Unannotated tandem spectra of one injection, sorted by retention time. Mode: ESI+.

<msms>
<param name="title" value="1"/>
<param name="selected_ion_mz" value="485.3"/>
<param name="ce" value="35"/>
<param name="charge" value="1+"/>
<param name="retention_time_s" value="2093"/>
<moz>467.2 449.3 313.4 466.5</moz>
<rel_int>100 83 18 13</rel_int>
</msms>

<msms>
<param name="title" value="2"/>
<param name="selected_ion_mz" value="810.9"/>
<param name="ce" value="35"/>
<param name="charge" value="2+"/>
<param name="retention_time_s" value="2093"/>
<moz>737.2 680.1 736.4 1164.6 722.8 666.1 788.1 681.2 1165.5 1221.6</moz>
<rel_int>100 98 81 28 27 25 23 19 17 15</rel_int>
</msms>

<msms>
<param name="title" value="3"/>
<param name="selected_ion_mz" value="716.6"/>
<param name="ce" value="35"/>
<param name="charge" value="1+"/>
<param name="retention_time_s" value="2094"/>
<moz>697.4 696.4 698.4 535.4 534.4 553.2 536.5 552.1 695.8</moz>
<rel_int>100 36 20 14 9 4 2 2 2</rel_int>
</msms>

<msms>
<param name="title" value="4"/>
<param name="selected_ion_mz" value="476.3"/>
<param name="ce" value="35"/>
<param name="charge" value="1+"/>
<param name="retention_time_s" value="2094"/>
<moz>335.3 336.4 458.3</moz>
<rel_int>100 13 3</rel_int>
</msms>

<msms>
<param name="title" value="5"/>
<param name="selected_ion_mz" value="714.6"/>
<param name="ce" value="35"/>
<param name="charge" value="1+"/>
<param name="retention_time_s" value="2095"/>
<moz>696.4 534.4 516.5 552.1</moz>
<rel_int>100 14 3 2</rel_int>
</msms>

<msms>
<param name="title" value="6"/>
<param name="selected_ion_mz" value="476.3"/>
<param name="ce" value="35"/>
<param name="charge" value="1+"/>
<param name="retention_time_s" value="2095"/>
<moz>335.3 336.4 458.3</moz>
<rel_int>100 18 5</rel_int>
</msms>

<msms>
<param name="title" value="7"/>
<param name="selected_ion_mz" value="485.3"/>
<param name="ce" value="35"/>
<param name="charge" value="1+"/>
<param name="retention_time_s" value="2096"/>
<moz>467.0 449.3 313.4 465.5</moz>
<rel_int>100 79 23 2</rel_int>
</msms>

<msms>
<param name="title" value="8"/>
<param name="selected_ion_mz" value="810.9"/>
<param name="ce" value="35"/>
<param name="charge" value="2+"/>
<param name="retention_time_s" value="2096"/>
<moz>736.6 680.1 737.6 666.1 722.7 1164.6 788.2 1165.6 681.1 1065.5</moz>
<rel_int>100 62 19 19 18 18 16 14 9 9</rel_int>
</msms>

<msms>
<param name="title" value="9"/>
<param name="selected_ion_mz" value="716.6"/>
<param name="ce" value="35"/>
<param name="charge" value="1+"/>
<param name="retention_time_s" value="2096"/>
<moz>697.4 696.5 698.4 535.5 534.4 553.3 551.9</moz>
<rel_int>100 43 20 13 10 3 3</rel_int>
</msms>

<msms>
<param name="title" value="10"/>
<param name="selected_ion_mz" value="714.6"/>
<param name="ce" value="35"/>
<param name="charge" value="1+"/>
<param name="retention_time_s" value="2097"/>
<moz>696.4 534.5 516.5</moz>
<rel_int>100 17 3</rel_int>
</msms>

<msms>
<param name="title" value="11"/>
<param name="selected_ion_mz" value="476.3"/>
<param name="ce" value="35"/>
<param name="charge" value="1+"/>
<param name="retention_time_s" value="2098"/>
<moz>335.3 336.4 458.2</moz>
<rel_int>100 14 3</rel_int>
</msms>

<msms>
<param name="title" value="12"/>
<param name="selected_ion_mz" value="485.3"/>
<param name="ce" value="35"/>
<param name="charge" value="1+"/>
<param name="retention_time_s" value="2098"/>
<moz>467.1 449.3 313.4 466.4</moz>
<rel_int>100 90 21 15</rel_int>
</msms>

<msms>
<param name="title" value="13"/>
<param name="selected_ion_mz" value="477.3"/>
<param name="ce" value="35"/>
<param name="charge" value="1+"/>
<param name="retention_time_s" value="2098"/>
<moz>335.4 336.3 458.3</moz>
<rel_int>100 21 4</rel_int>
</msms>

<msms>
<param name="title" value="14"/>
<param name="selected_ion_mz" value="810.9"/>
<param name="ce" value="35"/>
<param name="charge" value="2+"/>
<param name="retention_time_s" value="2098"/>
<moz>736.6 679.9 680.5 737.6 666.2 722.6 1164.7 788.2 1165.6 681.2</moz>
<rel_int>100 34 30 22 20 18 17 13 12 9</rel_int>
</msms>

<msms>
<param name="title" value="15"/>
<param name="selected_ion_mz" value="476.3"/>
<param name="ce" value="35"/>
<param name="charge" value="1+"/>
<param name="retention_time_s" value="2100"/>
<moz>335.3 336.4 458.2</moz>
<rel_int>100 17 4</rel_int>
</msms>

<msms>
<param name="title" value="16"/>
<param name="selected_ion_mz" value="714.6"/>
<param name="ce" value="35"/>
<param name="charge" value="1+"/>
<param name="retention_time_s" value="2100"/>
<moz>696.4 534.4 516.6 552.2</moz>
<rel_int>100 16 2 2</rel_int>
</msms>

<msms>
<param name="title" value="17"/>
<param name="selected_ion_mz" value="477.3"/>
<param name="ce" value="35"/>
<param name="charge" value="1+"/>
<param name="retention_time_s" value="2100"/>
<moz>335.3 336.3 458.3 337.3</moz>
<rel_int>100 23 4 2</rel_int>
</msms>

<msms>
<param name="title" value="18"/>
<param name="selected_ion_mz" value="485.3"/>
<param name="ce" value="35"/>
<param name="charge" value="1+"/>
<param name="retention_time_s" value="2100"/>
<moz>467.2 449.3 313.3 466.5</moz>
<rel_int>100 97 23 17</rel_int>
</msms>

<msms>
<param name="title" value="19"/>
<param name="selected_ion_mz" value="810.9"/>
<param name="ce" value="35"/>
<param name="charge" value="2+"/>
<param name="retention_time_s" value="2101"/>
<moz>736.4 737.1 679.8 680.6 1164.6 722.7 666.1 1165.6 1221.7 1065.6</moz>
<rel_int>100 94 44 44 26 23 23 16 14 13</rel_int>
</msms>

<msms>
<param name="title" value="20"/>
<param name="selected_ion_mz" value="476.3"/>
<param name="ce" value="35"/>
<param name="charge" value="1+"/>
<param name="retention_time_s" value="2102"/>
<moz>335.3 336.4 458.2</moz>
<rel_int>100 15 4</rel_int>
</msms>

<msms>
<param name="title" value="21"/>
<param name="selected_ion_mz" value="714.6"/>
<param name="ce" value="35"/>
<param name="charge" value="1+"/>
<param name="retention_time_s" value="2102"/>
<moz>696.4 534.5 516.6</moz>
<rel_int>100 16 3</rel_int>
</msms>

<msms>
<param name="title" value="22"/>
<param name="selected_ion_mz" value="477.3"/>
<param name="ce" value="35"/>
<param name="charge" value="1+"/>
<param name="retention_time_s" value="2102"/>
<moz>335.3 336.3 458.3 337.3</moz>
<rel_int>100 21 4 2</rel_int>
</msms>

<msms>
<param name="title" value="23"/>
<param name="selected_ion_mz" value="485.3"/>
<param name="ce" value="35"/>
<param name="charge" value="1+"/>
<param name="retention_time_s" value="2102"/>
<moz>467.3 449.3 466.6 313.4</moz>
<rel_int>100 97 31 23</rel_int>
</msms>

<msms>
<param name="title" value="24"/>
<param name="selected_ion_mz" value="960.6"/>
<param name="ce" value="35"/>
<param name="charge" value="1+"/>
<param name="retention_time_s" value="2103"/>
<moz>476.2 335.3 797.4 796.6 335.9</moz>
<rel_int>100 63 7 4 2</rel_int>
</msms>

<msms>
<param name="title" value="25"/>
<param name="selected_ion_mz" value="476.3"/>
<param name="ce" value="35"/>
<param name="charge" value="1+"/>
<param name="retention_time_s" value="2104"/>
<moz>335.3 336.4 458.2</moz>
<rel_int>100 16 4</rel_int>
</msms>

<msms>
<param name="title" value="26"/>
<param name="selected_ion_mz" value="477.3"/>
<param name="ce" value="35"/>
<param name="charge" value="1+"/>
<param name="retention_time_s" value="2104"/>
<moz>335.3 336.3 458.2 337.3</moz>
<rel_int>100 26 3 2</rel_int>
</msms>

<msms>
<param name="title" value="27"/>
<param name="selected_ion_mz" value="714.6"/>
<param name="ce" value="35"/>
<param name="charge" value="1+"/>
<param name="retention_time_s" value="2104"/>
<moz>696.4 534.5 516.6 552.1</moz>
<rel_int>100 16 3 2</rel_int>
</msms>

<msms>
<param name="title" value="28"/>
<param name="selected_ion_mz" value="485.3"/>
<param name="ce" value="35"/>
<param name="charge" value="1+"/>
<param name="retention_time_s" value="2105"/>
<moz>467.1 449.3 313.3 466.4</moz>
<rel_int>100 90 20 8</rel_int>
</msms>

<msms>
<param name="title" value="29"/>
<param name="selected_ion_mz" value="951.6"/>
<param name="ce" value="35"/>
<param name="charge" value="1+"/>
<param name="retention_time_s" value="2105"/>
<moz>476.1 335.3 477.2 336.4</moz>
<rel_int>100 61 10 5</rel_int>
</msms>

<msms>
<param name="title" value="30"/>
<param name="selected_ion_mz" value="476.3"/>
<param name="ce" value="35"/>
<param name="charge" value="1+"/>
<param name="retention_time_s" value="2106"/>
<moz>335.3 336.4 458.2</moz>
<rel_int>100 15 3</rel_int>
</msms>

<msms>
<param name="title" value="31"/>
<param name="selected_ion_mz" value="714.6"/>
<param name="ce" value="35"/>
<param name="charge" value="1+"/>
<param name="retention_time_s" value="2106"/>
<moz>696.4 534.5 516.6 552.1</moz>
<rel_int>100 16 3 2</rel_int>
</msms>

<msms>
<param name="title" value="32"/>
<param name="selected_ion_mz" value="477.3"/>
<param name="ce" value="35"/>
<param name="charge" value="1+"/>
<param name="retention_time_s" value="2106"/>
<moz>335.3 336.3 458.3</moz>
<rel_int>100 23 4</rel_int>
</msms>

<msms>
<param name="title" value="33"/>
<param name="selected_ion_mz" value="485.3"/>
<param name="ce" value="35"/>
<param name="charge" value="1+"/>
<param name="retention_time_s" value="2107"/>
<moz>467.0 449.4 313.4</moz>
<rel_int>100 71 16</rel_int>
</msms>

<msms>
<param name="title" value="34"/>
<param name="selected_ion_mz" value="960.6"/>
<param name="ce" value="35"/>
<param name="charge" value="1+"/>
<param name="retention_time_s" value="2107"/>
<moz>476.1 335.3 796.2 797.5 719.5</moz>
<rel_int>100 54 4 3 2</rel_int>
</msms>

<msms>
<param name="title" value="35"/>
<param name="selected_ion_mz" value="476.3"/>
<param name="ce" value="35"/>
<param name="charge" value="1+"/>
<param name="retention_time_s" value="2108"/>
<moz>335.3 336.3 458.2</moz>
<rel_int>100 15 4</rel_int>
</msms>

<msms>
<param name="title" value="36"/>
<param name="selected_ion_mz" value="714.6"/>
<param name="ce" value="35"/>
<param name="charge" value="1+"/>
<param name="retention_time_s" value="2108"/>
<moz>696.4 534.4 516.5</moz>
<rel_int>100 16 3</rel_int>
</msms>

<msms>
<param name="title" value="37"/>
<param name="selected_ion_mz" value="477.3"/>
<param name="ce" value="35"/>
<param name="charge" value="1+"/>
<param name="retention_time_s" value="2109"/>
<moz>335.3 336.3 458.2</moz>
<rel_int>100 24 4</rel_int>
</msms>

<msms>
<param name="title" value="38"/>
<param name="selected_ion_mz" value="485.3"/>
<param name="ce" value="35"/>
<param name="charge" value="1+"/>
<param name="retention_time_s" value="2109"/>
<moz>467.2 449.4 313.3 466.5</moz>
<rel_int>100 89 23 14</rel_int>
</msms>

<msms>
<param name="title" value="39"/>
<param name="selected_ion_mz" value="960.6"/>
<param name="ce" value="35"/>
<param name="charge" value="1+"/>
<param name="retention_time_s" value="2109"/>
<moz>476.1 335.4 796.7 797.6 564.4 672.6 887.6</moz>
<rel_int>100 57 7 5 4 4 2</rel_int>
</msms>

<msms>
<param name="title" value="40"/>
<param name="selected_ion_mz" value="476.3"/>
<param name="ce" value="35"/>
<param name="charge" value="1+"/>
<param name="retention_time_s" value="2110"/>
<moz>335.3 336.3 458.3</moz>
<rel_int>100 15 3</rel_int>
</msms>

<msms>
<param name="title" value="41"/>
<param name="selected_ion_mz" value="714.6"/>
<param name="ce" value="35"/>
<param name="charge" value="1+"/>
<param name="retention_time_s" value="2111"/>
<moz>696.4 534.5 516.5</moz>
<rel_int>100 18 3</rel_int>
</msms>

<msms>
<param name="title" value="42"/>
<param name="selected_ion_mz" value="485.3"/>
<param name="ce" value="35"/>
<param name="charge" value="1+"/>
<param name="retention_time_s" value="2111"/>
<moz>449.3 467.3 466.7 313.4</moz>
<rel_int>100 89 39 20</rel_int>
</msms>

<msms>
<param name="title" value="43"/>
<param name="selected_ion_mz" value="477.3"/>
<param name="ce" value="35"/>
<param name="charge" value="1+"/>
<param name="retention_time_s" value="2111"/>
<moz>335.3 336.3 458.3</moz>
<rel_int>100 23 4</rel_int>
</msms>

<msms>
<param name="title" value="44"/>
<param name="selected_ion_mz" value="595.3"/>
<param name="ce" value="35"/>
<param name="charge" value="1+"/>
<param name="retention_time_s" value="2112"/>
<moz>335.3 577.2 559.4 317.3 243.5 336.3 261.3</moz>
<rel_int>100 19 7 4 4 3 2</rel_int>
</msms>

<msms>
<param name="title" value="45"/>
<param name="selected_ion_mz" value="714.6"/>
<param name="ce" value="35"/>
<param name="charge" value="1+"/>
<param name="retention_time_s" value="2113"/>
<moz>696.4 534.5 516.6</moz>
<rel_int>100 16 3</rel_int>
</msms>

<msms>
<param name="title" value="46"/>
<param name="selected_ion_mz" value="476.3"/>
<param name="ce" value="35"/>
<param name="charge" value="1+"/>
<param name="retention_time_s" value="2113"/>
<moz>335.4 336.3 458.2</moz>
<rel_int>100 16 4</rel_int>
</msms>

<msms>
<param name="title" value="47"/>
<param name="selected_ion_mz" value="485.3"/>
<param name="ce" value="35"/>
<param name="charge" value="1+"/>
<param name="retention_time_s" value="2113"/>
<moz>467.1 449.3 313.4 466.3</moz>
<rel_int>100 95 19 10</rel_int>
</msms>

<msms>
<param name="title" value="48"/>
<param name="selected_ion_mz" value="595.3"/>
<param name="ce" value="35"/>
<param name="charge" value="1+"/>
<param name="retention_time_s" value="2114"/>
<moz>335.3 577.3 317.3 559.3 261.2 243.4 336.4</moz>
<rel_int>100 18 6 5 4 3 3</rel_int>
</msms>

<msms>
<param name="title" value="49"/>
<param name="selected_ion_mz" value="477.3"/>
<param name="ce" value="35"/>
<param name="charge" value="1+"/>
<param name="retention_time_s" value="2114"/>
<moz>335.3 336.3 458.2 337.4</moz>
<rel_int>100 23 4 3</rel_int>
</msms>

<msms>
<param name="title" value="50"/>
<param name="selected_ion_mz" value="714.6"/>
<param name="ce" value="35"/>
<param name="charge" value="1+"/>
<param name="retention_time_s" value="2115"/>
<moz>696.4 534.5 516.5 552.1</moz>
<rel_int>100 15 3 2</rel_int>
</msms>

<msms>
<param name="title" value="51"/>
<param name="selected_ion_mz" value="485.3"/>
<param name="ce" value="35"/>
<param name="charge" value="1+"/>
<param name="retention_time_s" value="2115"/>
<moz>449.4 467.2 466.6 313.4</moz>
<rel_int>100 91 28 22</rel_int>
</msms>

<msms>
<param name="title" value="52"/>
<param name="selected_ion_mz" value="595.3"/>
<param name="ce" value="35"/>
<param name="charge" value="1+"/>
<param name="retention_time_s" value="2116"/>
<moz>335.3 577.2 559.4 243.3 317.4 336.2 261.4</moz>
<rel_int>100 16 7 5 5 4 2</rel_int>
</msms>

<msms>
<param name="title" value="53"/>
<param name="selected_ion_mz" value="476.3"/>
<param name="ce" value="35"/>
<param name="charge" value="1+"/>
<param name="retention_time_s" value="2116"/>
<moz>335.3 336.4 458.3</moz>
<rel_int>100 16 4</rel_int>
</msms>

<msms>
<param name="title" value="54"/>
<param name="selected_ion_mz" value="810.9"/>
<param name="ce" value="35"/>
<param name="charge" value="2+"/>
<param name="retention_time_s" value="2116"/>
<moz>737.1 680.1 736.4 788.1 1164.5 666.2 1165.6 681.1 793.6 1065.6</moz>
<rel_int>100 99 87 32 31 26 23 21 16 15</rel_int>
</msms>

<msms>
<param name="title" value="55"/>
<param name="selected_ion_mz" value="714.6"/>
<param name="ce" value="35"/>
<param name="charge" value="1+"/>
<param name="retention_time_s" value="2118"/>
<moz>696.4 534.5 516.6 552.3</moz>
<rel_int>100 18 2 2</rel_int>
</msms>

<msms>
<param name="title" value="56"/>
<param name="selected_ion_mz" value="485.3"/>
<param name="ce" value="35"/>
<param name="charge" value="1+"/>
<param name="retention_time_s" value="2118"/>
<moz>467.2 449.4 313.4 466.3</moz>
<rel_int>100 76 20 10</rel_int>
</msms>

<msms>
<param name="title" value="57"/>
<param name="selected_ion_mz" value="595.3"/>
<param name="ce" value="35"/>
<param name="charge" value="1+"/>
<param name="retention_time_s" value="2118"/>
<moz>335.3 577.4 317.4 559.3 261.3 336.3 243.3 576.7 578.3</moz>
<rel_int>100 9 6 5 5 5 4 3 2</rel_int>
</msms>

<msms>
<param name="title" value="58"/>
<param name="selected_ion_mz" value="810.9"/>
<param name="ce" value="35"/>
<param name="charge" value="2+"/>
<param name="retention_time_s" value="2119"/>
<moz>736.4 680.1 737.1 666.1 1164.7 722.7 1165.6 788.1 1065.6 1221.7</moz>
<rel_int>100 89 85 40 33 27 20 18 18 17</rel_int>
</msms>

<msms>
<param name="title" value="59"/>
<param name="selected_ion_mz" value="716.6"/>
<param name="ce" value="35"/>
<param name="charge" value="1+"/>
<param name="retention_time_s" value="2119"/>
<moz>697.4 696.4 534.5 698.4 535.4 553.3 552.3</moz>
<rel_int>100 80 15 15 14 5 4</rel_int>
</msms>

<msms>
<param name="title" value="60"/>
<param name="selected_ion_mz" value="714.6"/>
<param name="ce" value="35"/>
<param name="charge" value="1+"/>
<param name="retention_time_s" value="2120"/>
<moz>696.4 534.4 516.6</moz>
<rel_int>100 15 3</rel_int>
</msms>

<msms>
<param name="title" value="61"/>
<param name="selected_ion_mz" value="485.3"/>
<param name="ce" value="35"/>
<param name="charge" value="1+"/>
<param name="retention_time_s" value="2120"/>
<moz>467.0 449.4 313.3</moz>
<rel_int>100 82 17</rel_int>
</msms>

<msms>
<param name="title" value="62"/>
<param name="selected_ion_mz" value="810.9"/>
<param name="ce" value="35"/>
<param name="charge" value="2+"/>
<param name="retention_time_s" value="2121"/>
<moz>736.6 680.1 1164.6 737.7 788.1 722.7 666.6 1165.6 681.1 1065.5</moz>
<rel_int>100 60 18 14 14 12 12 11 11 9</rel_int>
</msms>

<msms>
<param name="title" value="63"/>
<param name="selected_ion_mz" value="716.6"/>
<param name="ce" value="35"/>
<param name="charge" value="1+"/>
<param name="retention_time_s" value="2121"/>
<moz>697.4 696.4 698.4 535.4 534.4 552.2 553.2 536.3</moz>
<rel_int>100 62 18 16 12 5 4 2</rel_int>
</msms>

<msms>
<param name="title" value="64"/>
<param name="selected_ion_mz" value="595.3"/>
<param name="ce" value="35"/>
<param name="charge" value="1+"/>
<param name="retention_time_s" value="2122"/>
<moz>335.3 577.1 559.3 336.3 317.3 382.9 578.4 369.6 243.4 434.0</moz>
<rel_int>100 24 11 6 4 4 3 3 3 3</rel_int>
</msms>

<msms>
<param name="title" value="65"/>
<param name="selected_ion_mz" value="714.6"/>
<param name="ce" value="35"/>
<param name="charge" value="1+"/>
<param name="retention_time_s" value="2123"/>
<moz>696.3 534.4 552.2</moz>
<rel_int>100 17 3</rel_int>
</msms>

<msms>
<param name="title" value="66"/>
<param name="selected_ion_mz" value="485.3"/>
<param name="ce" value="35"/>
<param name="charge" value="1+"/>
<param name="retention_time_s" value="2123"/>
<moz>467.0 449.3 313.3 466.4</moz>
<rel_int>100 93 22 9</rel_int>
</msms>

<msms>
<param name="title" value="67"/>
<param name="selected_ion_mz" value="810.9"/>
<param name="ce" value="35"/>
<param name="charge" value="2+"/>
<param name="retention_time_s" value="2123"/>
<moz>736.4 737.2 680.6 679.9 1164.5 722.7 788.1 665.9 666.7 1065.5</moz>
<rel_int>100 76 63 49 29 27 25 16 15 15</rel_int>
</msms>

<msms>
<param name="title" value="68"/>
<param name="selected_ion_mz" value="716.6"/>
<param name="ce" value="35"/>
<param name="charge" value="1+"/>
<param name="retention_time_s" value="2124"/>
<moz>697.4 696.4 698.5 535.4 534.4 552.2 553.1</moz>
<rel_int>100 57 17 13 12 4 3</rel_int>
</msms>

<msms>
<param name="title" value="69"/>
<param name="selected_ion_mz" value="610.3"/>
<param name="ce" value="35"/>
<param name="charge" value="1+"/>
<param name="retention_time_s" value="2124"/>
<moz>397.2 448.3 577.3 398.3 449.3 195.2 368.1 436.2 365.3 236.3</moz>
<rel_int>100 97 28 26 22 15 13 13 12 8</rel_int>
</msms>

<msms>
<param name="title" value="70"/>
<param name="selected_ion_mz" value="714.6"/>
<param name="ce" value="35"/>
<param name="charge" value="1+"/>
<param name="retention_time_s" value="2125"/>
<moz>696.4 534.4 552.0</moz>
<rel_int>100 17 2</rel_int>
</msms>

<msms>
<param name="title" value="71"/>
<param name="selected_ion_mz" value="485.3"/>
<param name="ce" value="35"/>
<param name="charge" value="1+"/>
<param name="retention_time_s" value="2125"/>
<moz>467.1 449.3 313.4 466.4</moz>
<rel_int>100 97 23 18</rel_int>
</msms>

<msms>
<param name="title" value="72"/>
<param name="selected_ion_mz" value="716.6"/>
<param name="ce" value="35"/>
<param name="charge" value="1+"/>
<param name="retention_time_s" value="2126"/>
<moz>697.4 696.5 534.4 698.4 535.4 552.2 553.2 517.5</moz>
<rel_int>100 75 15 14 13 4 4 2</rel_int>
</msms>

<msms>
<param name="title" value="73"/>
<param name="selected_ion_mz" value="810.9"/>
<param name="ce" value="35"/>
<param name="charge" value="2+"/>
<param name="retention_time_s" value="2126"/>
<moz>736.7 680.1 737.5 722.7 1164.6 666.1 681.0 1165.6 788.2 793.3</moz>
<rel_int>100 66 22 19 18 18 16 16 15 10</rel_int>
</msms>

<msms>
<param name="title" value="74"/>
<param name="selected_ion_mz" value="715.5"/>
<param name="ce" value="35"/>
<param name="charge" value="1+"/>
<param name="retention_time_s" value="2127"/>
<moz>696.4 697.5 534.4 535.5 552.2</moz>
<rel_int>100 31 15 5 4</rel_int>
</msms>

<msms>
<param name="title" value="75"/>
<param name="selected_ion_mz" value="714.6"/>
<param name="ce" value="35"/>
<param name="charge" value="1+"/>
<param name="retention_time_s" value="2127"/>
<moz>696.4 534.4</moz>
<rel_int>100 15</rel_int>
</msms>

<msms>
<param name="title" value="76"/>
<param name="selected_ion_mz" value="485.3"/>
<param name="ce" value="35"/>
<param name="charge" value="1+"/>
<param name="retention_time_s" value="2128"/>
<moz>449.3 467.2 466.6 313.3</moz>
<rel_int>100 97 26 24</rel_int>
</msms>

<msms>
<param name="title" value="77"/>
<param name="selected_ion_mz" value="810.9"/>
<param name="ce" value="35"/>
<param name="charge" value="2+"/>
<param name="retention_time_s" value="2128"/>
<moz>736.3 737.0 680.6 679.9 1164.6 722.7 666.1 737.6 788.2 1165.6</moz>
<rel_int>100 83 66 63 35 30 30 29 28 20</rel_int>
</msms>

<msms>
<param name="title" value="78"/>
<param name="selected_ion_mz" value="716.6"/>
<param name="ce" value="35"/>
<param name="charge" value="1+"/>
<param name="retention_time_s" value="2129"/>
<moz>697.4 696.4 698.5 534.4 535.4 553.1 536.5 552.1</moz>
<rel_int>100 55 19 13 11 4 3 3</rel_int>
</msms>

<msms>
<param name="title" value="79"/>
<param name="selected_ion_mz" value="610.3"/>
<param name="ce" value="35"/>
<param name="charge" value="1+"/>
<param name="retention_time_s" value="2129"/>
<moz>397.2 448.3 398.3 449.3 577.3 365.2 195.1 436.3 368.2 236.3</moz>
<rel_int>100 92 24 22 20 16 15 12 10 9</rel_int>
</msms>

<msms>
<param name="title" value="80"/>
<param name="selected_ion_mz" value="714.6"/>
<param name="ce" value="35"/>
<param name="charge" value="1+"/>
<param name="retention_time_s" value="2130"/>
<moz>696.4 534.4 516.5 552.0</moz>
<rel_int>100 18 2 2</rel_int>
</msms>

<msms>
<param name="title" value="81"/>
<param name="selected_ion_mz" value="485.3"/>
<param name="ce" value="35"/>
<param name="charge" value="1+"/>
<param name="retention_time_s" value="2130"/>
<moz>467.2 449.4 313.4 466.5</moz>
<rel_int>100 96 20 15</rel_int>
</msms>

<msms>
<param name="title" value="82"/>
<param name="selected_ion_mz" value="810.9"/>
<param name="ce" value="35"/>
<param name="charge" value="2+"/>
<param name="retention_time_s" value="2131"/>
<moz>736.7 680.5 679.8 666.3 1164.6 737.5 788.2 1165.6 723.1 722.4</moz>
<rel_int>100 33 30 22 20 20 18 15 12 9</rel_int>
</msms>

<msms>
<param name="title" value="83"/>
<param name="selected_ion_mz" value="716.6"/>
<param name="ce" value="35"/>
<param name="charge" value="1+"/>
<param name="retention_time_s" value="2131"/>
<moz>697.4 696.4 698.5 535.4 534.4 552.2 553.2</moz>
<rel_int>100 52 17 14 11 4 4</rel_int>
</msms>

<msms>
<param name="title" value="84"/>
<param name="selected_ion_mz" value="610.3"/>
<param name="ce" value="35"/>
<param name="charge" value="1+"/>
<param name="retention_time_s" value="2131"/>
<moz>397.3 448.3 449.3 398.3 577.3 436.2 195.2 365.3 368.3 236.3</moz>
<rel_int>100 93 26 23 22 15 14 11 8 7</rel_int>
</msms>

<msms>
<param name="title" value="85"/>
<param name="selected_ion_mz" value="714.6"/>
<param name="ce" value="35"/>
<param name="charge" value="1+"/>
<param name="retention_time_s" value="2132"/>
<moz>696.4 534.5 516.6</moz>
<rel_int>100 16 3</rel_int>
</msms>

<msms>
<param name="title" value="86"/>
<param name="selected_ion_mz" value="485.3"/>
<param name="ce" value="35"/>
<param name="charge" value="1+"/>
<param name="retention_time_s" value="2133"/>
<moz>467.1 449.3 313.4 466.4</moz>
<rel_int>100 82 36 14</rel_int>
</msms>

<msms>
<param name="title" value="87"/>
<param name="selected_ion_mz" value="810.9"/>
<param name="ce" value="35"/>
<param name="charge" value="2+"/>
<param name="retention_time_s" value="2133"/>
<moz>737.1 680.1 736.4 722.7 1164.6 666.1 788.2 681.1 1221.6 1165.6</moz>
<rel_int>100 100 91 35 31 31 26 17 16 15</rel_int>
</msms>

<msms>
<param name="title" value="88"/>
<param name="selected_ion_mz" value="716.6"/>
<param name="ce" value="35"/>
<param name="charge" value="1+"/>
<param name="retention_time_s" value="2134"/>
<moz>697.4 696.4 534.5 698.5 535.5 552.1 553.1</moz>
<rel_int>100 83 16 14 14 5 4</rel_int>
</msms>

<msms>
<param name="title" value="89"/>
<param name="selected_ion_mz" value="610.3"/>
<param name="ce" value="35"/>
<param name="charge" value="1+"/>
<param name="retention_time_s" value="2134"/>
<moz>397.3 448.3 577.3 398.3 449.3 365.2 368.4 195.2 436.2 236.2</moz>
<rel_int>100 98 28 28 26 14 12 12 10 8</rel_int>
</msms>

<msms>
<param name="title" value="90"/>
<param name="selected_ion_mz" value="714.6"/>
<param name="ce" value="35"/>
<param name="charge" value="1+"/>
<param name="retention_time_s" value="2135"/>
<moz>696.4 534.4 516.6</moz>
<rel_int>100 18 3</rel_int>
</msms>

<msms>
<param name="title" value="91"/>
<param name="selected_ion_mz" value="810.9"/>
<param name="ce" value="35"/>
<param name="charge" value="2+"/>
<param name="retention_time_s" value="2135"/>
<moz>680.1 737.0 736.4 788.2 737.6 1164.6 793.5 666.0 1165.6 681.1</moz>
<rel_int>100 82 78 34 29 26 20 18 18 16</rel_int>
</msms>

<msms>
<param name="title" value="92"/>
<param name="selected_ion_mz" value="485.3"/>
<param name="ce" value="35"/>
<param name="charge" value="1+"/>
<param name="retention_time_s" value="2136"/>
<moz>467.2 449.3 313.4 466.6 353.8 339.3</moz>
<rel_int>100 86 26 18 3 2</rel_int>
</msms>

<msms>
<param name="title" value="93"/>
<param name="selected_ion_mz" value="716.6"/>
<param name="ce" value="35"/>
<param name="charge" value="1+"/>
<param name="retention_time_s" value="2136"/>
<moz>697.5 696.4 698.5 535.5 534.4 552.1 553.3</moz>
<rel_int>100 61 21 14 13 4 3</rel_int>
</msms>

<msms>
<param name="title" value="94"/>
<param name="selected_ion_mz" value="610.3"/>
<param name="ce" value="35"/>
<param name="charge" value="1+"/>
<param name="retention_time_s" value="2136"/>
<moz>448.3 397.3 577.4 449.3 398.3 195.2 436.1 365.2 578.4 368.3</moz>
<rel_int>100 99 26 25 24 15 14 14 10 9</rel_int>
</msms>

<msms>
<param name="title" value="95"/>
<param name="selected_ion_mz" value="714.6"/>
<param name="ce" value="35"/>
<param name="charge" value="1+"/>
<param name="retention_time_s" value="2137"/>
<moz>696.4 534.5 516.5 552.1</moz>
<rel_int>100 18 3 2</rel_int>
</msms>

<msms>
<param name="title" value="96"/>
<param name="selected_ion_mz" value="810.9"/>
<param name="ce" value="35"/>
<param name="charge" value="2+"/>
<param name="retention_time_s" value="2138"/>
<moz>736.7 680.1 737.6 666.1 1164.6 788.2 722.7 1165.7 681.1 1221.7</moz>
<rel_int>100 70 25 21 20 17 16 14 12 10</rel_int>
</msms>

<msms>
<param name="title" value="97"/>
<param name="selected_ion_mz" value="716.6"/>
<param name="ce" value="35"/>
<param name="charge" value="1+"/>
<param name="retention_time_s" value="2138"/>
<moz>697.4 696.4 698.4 535.4 534.4 553.1 552.2</moz>
<rel_int>100 53 20 15 11 4 3</rel_int>
</msms>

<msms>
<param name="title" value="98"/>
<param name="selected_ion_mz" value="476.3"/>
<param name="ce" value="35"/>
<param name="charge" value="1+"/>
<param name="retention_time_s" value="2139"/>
<moz>458.2 335.3 459.3 336.4 415.1 261.2 243.3</moz>
<rel_int>100 88 15 14 9 6 3</rel_int>
</msms>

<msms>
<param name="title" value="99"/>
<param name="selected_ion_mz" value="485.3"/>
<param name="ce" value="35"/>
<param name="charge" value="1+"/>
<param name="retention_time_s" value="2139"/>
<moz>467.1 449.3 313.3 467.9 453.4</moz>
<rel_int>100 77 24 3 3</rel_int>
</msms>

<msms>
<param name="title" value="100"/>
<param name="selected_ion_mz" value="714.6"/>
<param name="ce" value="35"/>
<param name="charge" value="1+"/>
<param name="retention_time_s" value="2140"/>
<moz>696.4 534.4 552.2</moz>
<rel_int>100 15 2</rel_int>
</msms>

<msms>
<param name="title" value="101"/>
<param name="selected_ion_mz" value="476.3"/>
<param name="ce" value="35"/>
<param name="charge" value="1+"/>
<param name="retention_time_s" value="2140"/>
<moz>458.3 335.3 336.4 459.3 415.2 261.3 243.3 416.2</moz>
<rel_int>100 80 15 13 8 4 3 3</rel_int>
</msms>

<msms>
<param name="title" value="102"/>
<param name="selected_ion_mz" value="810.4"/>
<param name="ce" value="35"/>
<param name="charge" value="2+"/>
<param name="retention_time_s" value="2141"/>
<moz>737.1 680.1 736.4 1164.6 788.3 666.2 722.7 1165.7 681.1 1065.5</moz>
<rel_int>100 91 82 32 28 27 23 17 16 14</rel_int>
</msms>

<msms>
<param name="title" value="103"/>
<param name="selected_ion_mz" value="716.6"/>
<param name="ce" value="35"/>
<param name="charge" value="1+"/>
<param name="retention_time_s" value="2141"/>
<moz>697.4 696.5 698.5 535.4 534.5 552.2 553.3 536.4</moz>
<rel_int>100 75 16 14 13 5 3 2</rel_int>
</msms>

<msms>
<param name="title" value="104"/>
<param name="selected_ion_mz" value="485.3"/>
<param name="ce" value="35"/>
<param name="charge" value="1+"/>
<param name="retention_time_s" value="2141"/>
<moz>467.0 449.4 313.5</moz>
<rel_int>100 82 26</rel_int>
</msms>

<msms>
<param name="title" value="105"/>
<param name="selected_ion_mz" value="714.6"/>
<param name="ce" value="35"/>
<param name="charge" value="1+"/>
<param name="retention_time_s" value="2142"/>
<moz>696.4 534.4 552.2 516.6</moz>
<rel_int>100 17 2 2</rel_int>
</msms>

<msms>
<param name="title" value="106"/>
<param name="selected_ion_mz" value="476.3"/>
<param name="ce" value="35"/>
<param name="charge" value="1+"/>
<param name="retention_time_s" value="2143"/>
<moz>458.3 335.3 459.4 336.4 415.2 261.3 304.4 243.3</moz>
<rel_int>100 76 18 16 9 6 3 2</rel_int>
</msms>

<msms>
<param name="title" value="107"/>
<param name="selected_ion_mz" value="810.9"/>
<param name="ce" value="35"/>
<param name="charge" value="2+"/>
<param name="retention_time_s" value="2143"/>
<moz>736.6 680.1 788.2 737.6 1164.7 666.1 681.0 1165.6 722.4 723.1</moz>
<rel_int>100 61 20 19 19 16 14 12 11 10</rel_int>
</msms>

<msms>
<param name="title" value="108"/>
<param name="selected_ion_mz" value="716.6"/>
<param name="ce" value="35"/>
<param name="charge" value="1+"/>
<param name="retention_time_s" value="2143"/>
<moz>697.4 696.5 698.4 535.5 534.4 553.2 552.3</moz>
<rel_int>100 56 19 13 11 4 3</rel_int>
</msms>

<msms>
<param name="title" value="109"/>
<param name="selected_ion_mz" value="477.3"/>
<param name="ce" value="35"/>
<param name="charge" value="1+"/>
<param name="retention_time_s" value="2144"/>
<moz>458.2 335.3 459.3 336.4 415.2 261.3 337.3 304.2 243.3 460.3</moz>
<rel_int>100 76 21 17 11 3 3 2 2 2</rel_int>
</msms>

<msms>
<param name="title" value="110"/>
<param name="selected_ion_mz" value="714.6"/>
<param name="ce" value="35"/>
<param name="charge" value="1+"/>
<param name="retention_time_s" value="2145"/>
<moz>696.4 534.4 516.5</moz>
<rel_int>100 15 3</rel_int>
</msms>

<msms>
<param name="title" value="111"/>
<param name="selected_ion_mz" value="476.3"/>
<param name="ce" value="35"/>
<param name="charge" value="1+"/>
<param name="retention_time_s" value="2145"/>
<moz>458.2 335.3 459.3 336.4 415.3 261.3 304.3</moz>
<rel_int>100 93 14 13 12 5 3</rel_int>
</msms>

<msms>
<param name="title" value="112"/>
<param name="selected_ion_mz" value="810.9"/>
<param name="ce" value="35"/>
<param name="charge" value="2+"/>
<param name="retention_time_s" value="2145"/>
<moz>736.6 680.1 722.9 737.6 1164.7 1165.7 665.9 788.8 681.1 793.0</moz>
<rel_int>100 58 21 19 15 11 11 11 10 10</rel_int>
</msms>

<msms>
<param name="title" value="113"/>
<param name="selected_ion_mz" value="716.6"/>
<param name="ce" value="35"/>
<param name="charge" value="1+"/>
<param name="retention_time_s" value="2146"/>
<moz>697.4 696.4 698.4 535.4 534.4 552.2 553.2 536.5</moz>
<rel_int>100 42 19 13 11 4 3 3</rel_int>
</msms>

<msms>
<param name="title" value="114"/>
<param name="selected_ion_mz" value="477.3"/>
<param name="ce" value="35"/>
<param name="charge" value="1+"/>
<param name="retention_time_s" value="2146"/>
<moz>458.2 335.3 459.2 336.4 415.3 261.4 243.3 416.4</moz>
<rel_int>100 75 24 18 8 4 3 2</rel_int>
</msms>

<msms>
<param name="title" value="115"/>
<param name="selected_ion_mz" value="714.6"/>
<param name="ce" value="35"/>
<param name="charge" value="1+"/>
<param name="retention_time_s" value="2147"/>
<moz>696.4 534.4 516.6 552.2</moz>
<rel_int>100 16 2 2</rel_int>
</msms>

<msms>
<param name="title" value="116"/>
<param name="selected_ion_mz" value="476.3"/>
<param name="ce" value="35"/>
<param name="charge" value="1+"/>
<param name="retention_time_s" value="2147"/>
<moz>458.2 335.3 459.4 415.3 336.4 261.3 243.4 304.5 433.3</moz>
<rel_int>100 82 12 12 11 8 3 3 2</rel_int>
</msms>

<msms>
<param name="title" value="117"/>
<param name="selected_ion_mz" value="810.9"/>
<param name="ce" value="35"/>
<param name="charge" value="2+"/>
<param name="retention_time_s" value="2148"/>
<moz>736.7 680.1 1164.6 737.6 788.2 666.6 722.4 1065.5 681.1 1165.6</moz>
<rel_int>100 63 20 19 18 15 11 11 11 11</rel_int>
</msms>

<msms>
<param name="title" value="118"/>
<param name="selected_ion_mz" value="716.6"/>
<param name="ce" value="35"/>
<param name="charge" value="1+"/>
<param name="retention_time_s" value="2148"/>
<moz>697.4 696.4 534.4 698.5 535.4 552.2 553.2</moz>
<rel_int>100 86 16 13 12 5 3</rel_int>
</msms>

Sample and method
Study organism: Solanum melongena
Mass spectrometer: LTQ-FT (Thermo Fisher Scientific)
Sample: cultivar: Senryounigou; tissue: peel of fruit; organism: Solanum melongena
Study: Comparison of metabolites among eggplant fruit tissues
